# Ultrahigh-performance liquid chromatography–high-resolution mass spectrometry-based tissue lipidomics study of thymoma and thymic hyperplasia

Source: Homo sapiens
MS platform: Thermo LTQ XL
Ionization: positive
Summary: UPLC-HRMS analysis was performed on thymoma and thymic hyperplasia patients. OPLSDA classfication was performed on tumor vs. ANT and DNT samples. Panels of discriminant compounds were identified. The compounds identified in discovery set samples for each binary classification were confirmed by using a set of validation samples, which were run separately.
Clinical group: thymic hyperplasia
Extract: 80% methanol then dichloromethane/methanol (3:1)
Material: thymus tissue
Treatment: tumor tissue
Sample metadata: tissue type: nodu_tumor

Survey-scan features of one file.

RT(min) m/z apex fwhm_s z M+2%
0.94 572.368 4.8e4 6 1 -
0.94 344.315 3.9e4 5 - -
0.94 312.325 3.6e4 7 1 -
0.94 1007.606 2.8e4 5 1 -
0.94 658.506 2.6e4 6 1 -
0.94 384.346 2.4e4 21 - -
0.94 371.362 2.4e4 6 - -
0.94 425.409 2.1e4 5 - -
0.94 707.663 1.7e4 4 - -
0.94 427.352 1.6e4 5 - -
0.94 836.598 1.4e4 5 - -
0.94 427.425 1.2e4 5 - -
0.94 136.061 7.0e3 6 - -
0.96 390.276 3.6e4 5 - -
0.96 614.481 3.3e4 6 1 -
0.96 376.317 3.1e4 6 1 -
0.96 429.403 2.0e4 18 1 -
0.96 703.632 1.8e4 5 1 -
0.96 278.247 1.6e4 8 - -
0.96 705.647 1.2e4 5 - -
0.96 725.614 1.2e4 4 - -
0.96 958.594 1.2e4 7 - -
0.96 1025.653 9.1e3 5 - -
0.96 552.303 8.8e3 5 - -
0.96 353.312 7.5e3 5 - -
0.96 625.584 7.4e3 5 - -
0.96 429.317 6.8e3 6 - -
0.96 653.616 6.5e3 5 - -
0.96 600.284 5.4e3 4 - -
0.96 375.336 5.4e3 6 - -
0.96 490.444 5.1e3 6 - -
0.96 505.344 4.7e3 6 - -
0.97 570.455 5.2e4 5 1 -
0.97 450.317 1.7e4 5 - -
0.97 975.638 1.7e4 5 1 -
0.97 452.392 1.6e4 5 - -
0.97 677.615 1.2e4 4 - -
0.97 983.607 1.1e4 6 1 -
0.97 411.368 9.4e3 6 - -
0.97 518.319 6.9e3 6 - -
0.97 1051.670 5.9e3 5 - -
0.97 340.320 5.5e3 6 - -
0.99 526.429 7.1e4 6 1 -
0.99 1009.621 3.7e4 5 1 -
0.99 513.385 3.4e4 5 1 -
0.99 1001.654 1.9e4 5 1 -
0.99 468.328 1.5e4 6 - -
0.99 550.269 1.2e4 8 - -
0.99 352.303 1.1e4 8 - -
0.99 297.082 9.2e3 5 - -
0.99 933.588 8.0e3 5 - -
0.99 720.498 4.5e3 6 - -
0.99 388.341 4.4e3 4 - -
1.01 548.369 5.9e4 6 1 -
1.01 959.606 5.2e4 6 1 18
1.01 408.367 3.2e4 5 - -
1.01 445.366 2.3e4 5 1 -
1.01 427.355 2.2e4 6 1 -
1.01 363.309 7.8e3 5 - -
1.01 556.336 6.6e3 6 - -
1.01 120.078 6.5e3 7 - -
1.01 370.403 4.9e3 4 - -
1.01 241.506 4.4e3 9 - -
1.01 172.063 4.1e3 10 - -
1.02 364.341 7.6e4 5 - -
1.02 312.362 6.5e4 5 - -
1.02 403.352 5.5e4 7 1 -
1.02 322.273 2.4e4 5 - -
1.02 390.312 1.6e4 5 - -
1.02 103.111 1.6e4 15 - -
1.02 319.284 1.5e4 7 - -
1.02 510.319 1.1e4 4 - -
1.02 435.369 9.7e3 4 - -
1.02 485.357 7.8e3 6 - -
1.02 522.276 6.5e3 4 - -
1.02 488.392 5.3e3 12 - -
1.02 351.308 5.1e3 5 - -
1.02 254.247 3.9e3 5 - -
1.04 244.190 5.1e4 8 1 -
1.04 401.408 2.9e4 7 1 -
1.04 187.039 1.9e4 5 - -
1.04 310.274 1.8e4 7 - -
1.04 216.195 1.7e4 7 - -
1.04 305.247 1.2e4 5 - -
1.04 466.408 8.4e3 6 - -
1.04 848.627 6.3e3 5 - -
1.04 274.281 6.0e3 18 - -
1.04 468.306 5.8e3 7 - -
1.04 337.273 5.5e3 5 - -
1.04 985.621 4.7e3 4 - -
1.05 275.258 3.0e4 4 - -
1.05 320.315 2.4e4 6 - -
1.05 338.341 1.2e4 5 - -
1.05 200.164 1.1e4 6 - -
1.05 760.573 9.3e3 7 1 -
1.05 804.600 9.0e3 4 - -
1.05 249.185 5.3e3 5 - -
1.05 443.333 4.5e3 5 - -
1.07 297.290 7.4e4 6 1 -
1.07 484.304 5.0e4 6 1 -
1.07 384.310 3.7e4 6 1 -
1.07 238.216 3.2e4 4 - -
1.07 268.227 2.8e4 6 - -
1.07 422.382 1.8e4 5 - -
1.07 216.159 8.0e3 6 - -
1.07 364.214 6.3e3 7 - -
1.07 650.436 6.0e3 6 - -
1.07 618.360 4.8e3 6 - -
1.07 434.242 4.1e3 10 - -
1.09 554.174 6.2e4 4 1 17
1.09 467.278 5.3e4 6 1 -
1.09 578.475 3.2e4 5 1 -
1.09 325.321 2.2e4 7 - -
1.09 582.205 2.1e4 5 - -
1.09 482.358 1.5e4 5 1 -
1.09 716.548 1.3e4 6 1 -
1.09 414.392 1.3e4 5 - -
1.09 510.353 7.8e3 9 - -
1.09 333.299 7.3e3 5 - -
1.09 307.226 5.1e3 4 - -
1.09 223.148 5.0e3 23 - -
1.09 548.310 5.0e3 4 - -
1.09 494.321 4.9e3 9 - -
1.10 314.341 7.2e4 5 1 -
1.10 495.414 3.8e4 6 - -
1.10 672.522 2.3e4 6 1 -
1.10 526.311 2.2e4 7 1 -
1.10 532.337 1.7e4 7 1 -
1.10 298.346 1.1e4 6 - -
1.10 450.355 8.1e3 6 - -
1.10 408.291 7.3e3 5 - -
1.10 232.190 6.6e3 5 - -
1.10 456.288 5.1e3 5 - -
1.10 388.392 4.5e3 10 - -
1.10 235.169 4.4e3 5 - -
1.10 162.112 4.2e3 9 - -
1.10 102.128 4.0e3 9 - -
1.12 115.122 4.5e4 14 - -
1.12 628.496 2.6e4 7 1 -
1.12 378.357 2.5e4 6 1 35
1.12 172.115 2.3e4 5 - -
1.12 377.210 2.0e4 5 - -
1.12 376.317 2.0e4 6 - -
1.12 438.296 1.7e4 5 - -
1.12 508.373 1.5e4 6 - -
1.12 689.489 8.0e3 5 2 -
1.12 428.372 7.2e3 5 - -
1.12 141.113 5.9e3 14 - -
1.12 276.281 5.6e3 22 - -
1.12 369.383 4.8e3 5 - -
1.12 185.164 4.3e3 10 - -
1.12 524.448 4.2e3 21 - -
1.12 171.991 4.2e3 7 - -
1.13 496.419 5.1e4 6 1 -
1.13 427.424 3.5e4 5 1 -
1.13 436.340 3.4e4 10 1 -
1.13 584.470 2.8e4 8 1 -
1.13 667.475 9.8e3 5 2 -
1.13 372.231 7.9e3 5 - -
1.13 334.331 7.4e3 6 - -
1.13 306.300 7.0e3 8 - -
1.13 711.502 6.9e3 6 2 -
1.13 554.439 6.2e3 4 - -
1.13 417.367 5.9e3 7 - -
1.13 212.200 5.8e3 5 - -
1.13 395.275 5.7e3 4 - -
1.13 574.409 5.2e3 5 - -
1.13 808.567 5.2e3 6 - -
1.13 141.138 5.1e3 10 - -
1.13 464.311 4.9e3 5 - -
1.13 427.388 4.8e3 9 - -
1.15 544.361 7.7e4 6 1 -
1.15 270.315 5.7e4 6 1 -
1.15 311.013 4.8e4 15 - -
1.15 540.445 3.7e4 8 1 -
1.15 116.143 2.4e4 11 - -
1.15 250.956 2.2e4 12 - -
1.15 645.462 1.7e4 5 2 -
1.15 139.122 1.6e4 10 - -
1.15 623.449 1.5e4 5 2 -
1.15 125.107 1.5e4 15 - -
1.15 324.216 1.3e4 6 - -
1.15 558.352 1.0e4 7 1 -
1.15 184.180 9.1e3 12 - -
1.15 103.122 6.2e3 7 - -
1.15 532.396 5.4e3 4 - -
1.17 145.169 5.3e4 11 - -
1.17 117.138 2.1e4 16 - -
1.17 372.346 1.9e4 5 1 -
1.17 116.106 9.5e3 12 - -
1.17 480.424 6.4e3 6 - -
1.17 143.154 6.1e3 12 - -
1.17 553.454 4.6e3 4 - -
1.19 452.393 4.2e4 8 1 -
1.19 125.986 2.3e4 13 - -
1.19 601.436 1.2e4 6 2 -
1.19 579.423 1.1e4 6 2 -
1.19 436.397 5.2e3 9 - -
1.19 205.074 4.8e3 18 - -
1.20 502.386 3.1e4 4 1 -
